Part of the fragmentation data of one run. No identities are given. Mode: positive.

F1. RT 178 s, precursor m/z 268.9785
57.7907:2 65.9172:2 224.2395:4 259.6604:3 268.9780:100

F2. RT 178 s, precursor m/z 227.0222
81.9220:65 83.0861:89 86.0970:90 90.9772:67 192.9810:75 203.9368:83 208.9438:82 210.9905:100

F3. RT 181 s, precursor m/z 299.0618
53.4836:4 56.2847:5 214.3001:5 223.5287:6 283.0308:15 285.0280:18 299.0620:100

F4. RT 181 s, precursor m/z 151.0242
73.0475:30 81.0704:29 91.0583:37 95.0861:37 109.0651:23 111.8988:15 151.0248:100

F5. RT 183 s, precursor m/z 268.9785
224.2242:3 254.9606:3 266.9994:3 268.9779:100

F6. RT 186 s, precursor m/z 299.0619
73.0474:6 91.0578:9 93.9738:6 113.8486:6 271.7167:6 283.0295:20 285.0271:10 299.0615:100

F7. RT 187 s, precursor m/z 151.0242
73.0472:32 81.0703:21 91.0579:29 95.0862:25 105.0696:19 109.0649:24 109.1014:20 128.0201:28 151.0239:100

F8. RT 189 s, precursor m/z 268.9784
59.0427:2 100.0185:2 177.1015:3 220.2054:5 223.1078:2 266.2675:2 266.9985:3 268.9780:100

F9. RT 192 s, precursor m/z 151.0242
73.0473:26 81.0703:32 91.0582:33 95.0860:18 109.0649:33 116.9660:16 117.9665:20 123.0804:24 151.0245:100

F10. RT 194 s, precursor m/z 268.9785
68.9948:3 144.8885:3 211.0580:3 220.2083:6 266.9988:3 268.9781:100

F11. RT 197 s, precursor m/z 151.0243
67.0550:25 73.0477:37 81.0706:30 91.0580:33 98.9847:24 100.0248:25 109.0648:33 109.1014:30 117.9663:27 123.0811:37 151.0244:100

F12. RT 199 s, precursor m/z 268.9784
57.9123:3 162.9252:3 170.8182:3 224.2272:4 266.9983:3 268.9779:100

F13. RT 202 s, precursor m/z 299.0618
53.0275:4 58.0715:4 73.0474:6 88.9257:4 91.0574:4 181.9855:5 226.0399:4 266.9974:8 280.0631:5 283.0284:22 285.0287:8 290.8563:5 299.0618:100

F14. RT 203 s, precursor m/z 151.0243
51.9961:19 71.0049:17 73.0475:18 93.0545:26 109.0646:19 109.1016:16 117.9668:23 123.0443:20 123.0804:34 151.0249:100

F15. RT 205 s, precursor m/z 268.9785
87.9971:2 220.1959:4 220.2186:7 259.1885:3 266.9987:4 268.9781:100

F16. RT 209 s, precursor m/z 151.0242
73.0474:39 75.0269:20 91.0576:20 95.0854:30 100.0250:15 107.0856:20 123.0805:32 151.0243:100

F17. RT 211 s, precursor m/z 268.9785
68.1755:3 73.2380:3 79.8903:3 98.6164:3 103.6291:3 110.1148:3 152.4500:3 222.4733:6 268.9778:100

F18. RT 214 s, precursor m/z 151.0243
61.9387:15 67.0550:16 81.0703:18 105.0708:20 117.9664:26 123.0810:23 151.0242:100

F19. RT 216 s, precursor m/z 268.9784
220.1941:4 220.2137:5 240.2531:3 268.9782:100

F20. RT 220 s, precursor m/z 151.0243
67.0552:23 91.0577:39 93.0370:22 95.0860:30 105.0704:33 109.0651:42 109.1018:29 116.9654:23 151.0247:100

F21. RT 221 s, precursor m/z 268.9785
93.9883:2 128.1284:3 217.9386:4 220.1991:7 268.9777:100

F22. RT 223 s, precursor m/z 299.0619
91.0573:7 123.9465:5 268.9963:7 283.0308:23 285.0285:12 299.0617:100

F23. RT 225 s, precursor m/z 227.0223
57.0703:14 78.9659:14 86.0969:19 90.9769:17 126.1516:12 134.0942:12 184.0868:14 227.0183:100

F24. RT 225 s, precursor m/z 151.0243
56.9654:16 69.0006:16 93.0698:20 105.0698:28 109.0654:42 117.9670:21 123.0807:20 131.0265:20 140.0323:44 148.0198:23 151.0239:100

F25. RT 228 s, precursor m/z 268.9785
52.6613:3 101.7051:3 111.6883:3 135.2220:3 169.1001:3 224.2488:4 268.9780:100

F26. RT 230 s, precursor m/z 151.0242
73.0475:27 81.0704:23 95.0480:19 95.0857:52 109.0654:35 117.9659:31 140.0322:39 148.0205:41 151.0239:100

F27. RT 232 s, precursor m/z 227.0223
52.0678:14 86.0969:31 89.9144:13 90.9770:18 91.9159:12 150.0784:19 151.0863:18 163.0868:20 209.0919:36 227.0189:100

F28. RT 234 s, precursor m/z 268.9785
66.0451:3 170.0700:3 266.9970:4 268.9781:100

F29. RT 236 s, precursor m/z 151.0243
81.0703:22 95.0497:21 95.0859:27 109.0650:37 117.9661:30 151.0246:100

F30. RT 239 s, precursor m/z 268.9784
50.7559:3 58.3935:3 61.4915:4 64.7805:3 102.4248:3 136.0637:3 215.7350:3 268.9777:100

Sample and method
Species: Stanieria cyanosphaera SAG 33.87
Acquired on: Q Exactive HF
Study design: Twenty cyanobacterial strains were grown in shaking flasks to build reference metabolomes for microbeMASST. Supernatants were extracted by solid phase extraction and cell pellets with 80% methanol, so each strain is measured in two extract types.
Material: cell pellet
Setting: shaking flask culture
Extract: 80% methanol
Data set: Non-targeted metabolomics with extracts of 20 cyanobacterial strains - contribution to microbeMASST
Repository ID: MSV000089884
